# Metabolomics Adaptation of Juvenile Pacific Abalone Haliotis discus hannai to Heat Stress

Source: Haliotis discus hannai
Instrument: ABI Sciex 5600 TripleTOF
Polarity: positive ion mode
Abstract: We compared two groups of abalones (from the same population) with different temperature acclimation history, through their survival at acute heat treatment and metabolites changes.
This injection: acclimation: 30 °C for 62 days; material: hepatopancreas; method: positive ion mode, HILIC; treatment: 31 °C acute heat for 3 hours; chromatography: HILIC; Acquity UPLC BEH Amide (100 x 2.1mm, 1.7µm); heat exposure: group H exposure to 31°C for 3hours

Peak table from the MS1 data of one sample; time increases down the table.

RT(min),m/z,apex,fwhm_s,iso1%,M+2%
4.67,950.620,3.0e3,4,-,-
4.67,706.111,2.8e3,3,-,-
4.67,1061.815,2.7e3,3,-,-
4.67,929.796,2.7e3,3,-,-
4.67,557.123,2.7e3,4,-,-
4.67,1075.611,2.7e3,4,-,-
4.67,970.804,2.4e3,3,-,-
4.67,380.042,2.4e3,4,-,-
4.68,1126.135,1.6e4,4,62,35
4.68,108.994,8.0e3,4,-,-
4.68,225.089,5.8e3,5,-,-
4.68,1001.620,5.6e3,3,83,-
4.68,1180.159,4.8e3,3,123,-
4.68,825.588,4.7e3,5,-,-
4.68,1126.637,4.2e3,3,-,-
4.68,1023.106,4.0e3,7,-,-
4.68,396.021,3.1e3,6,-,-
4.68,951.100,1.8e3,4,-,-
4.69,243.099,1.3e4,3,-,-
4.69,493.128,1.3e4,3,18,-
4.69,618.142,7.6e3,3,-,-
4.69,743.156,6.3e3,3,-,-
4.69,147.043,5.4e3,5,-,-
4.69,91.053,4.4e3,7,-,-
4.69,368.116,3.9e3,3,-,-
4.69,462.145,2.4e3,13,-,-
4.69,524.046,2.3e3,8,-,-
4.69,682.136,1.7e3,4,-,-
4.70,517.254,1.7e4,3,-,-
4.70,232.072,1.5e4,5,-,-
4.70,318.190,1.2e4,3,-,-
4.70,804.279,1.1e4,7,57,-
4.70,750.302,9.7e3,4,66,-
4.70,489.324,1.8e3,4,-,-
4.71,276.179,1.6e4,3,-,-
4.71,242.137,1.5e4,4,-,-
4.71,804.274,1.0e4,4,60,-
4.71,237.631,9.9e3,3,-,-
4.71,344.215,6.6e3,5,27,-
4.71,276.046,4.6e3,5,-,-
